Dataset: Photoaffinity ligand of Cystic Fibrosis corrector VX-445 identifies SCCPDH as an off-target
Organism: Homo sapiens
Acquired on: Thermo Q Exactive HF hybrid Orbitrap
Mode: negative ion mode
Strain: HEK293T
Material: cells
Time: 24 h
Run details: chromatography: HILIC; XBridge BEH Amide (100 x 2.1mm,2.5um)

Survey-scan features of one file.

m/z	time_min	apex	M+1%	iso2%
694.432	1.47	3.0e4	-	-
409.236	1.47	2.6e4	-	-
223.798	1.47	2.6e4	-	-
221.800	1.47	2.5e4	-	-
764.526	1.47	2.2e4	-	-
248.080	1.48	2.2e5	28	-
485.338	1.48	2.0e5	24	-
207.012	1.48	9.4e4	-	-
134.865	1.48	7.6e4	-	-
224.803	1.48	7.3e4	-	-
199.170	1.48	6.5e4	-	-
93.034	1.48	6.4e4	-	-
136.862	1.48	6.2e4	-	-
478.294	1.48	5.5e4	26	-
417.000	1.48	4.6e4	-	-
509.289	1.48	4.3e4	-	-
714.510	1.48	4.2e4	-	-
226.801	1.48	4.0e4	-	-
478.258	1.48	4.0e4	-	-
568.363	1.48	3.8e4	34	-
409.014	1.48	3.7e4	-	-
480.310	1.48	3.4e4	-	-
526.352	1.48	3.2e4	-	-
466.997	1.48	2.9e4	-	-
530.289	1.48	2.8e4	-	-
477.038	1.48	2.6e4	-	-
541.014	1.48	2.5e4	-	-
511.183	1.48	2.5e4	-	-
287.084	1.48	2.4e4	-	-
137.024	1.48	1.5e5	8	-
171.011	1.48	4.2e4	-	-
524.300	1.48	4.2e4	-	-
541.335	1.48	3.9e4	-	-
747.568	1.48	3.3e4	-	-
554.290	1.48	2.8e4	-	-
173.046	1.48	2.6e4	-	-
441.020	1.48	2.5e4	-	-
132.867	1.49	2.4e5	-	-
159.066	1.49	2.0e5	7	-
399.010	1.49	7.2e4	-	-
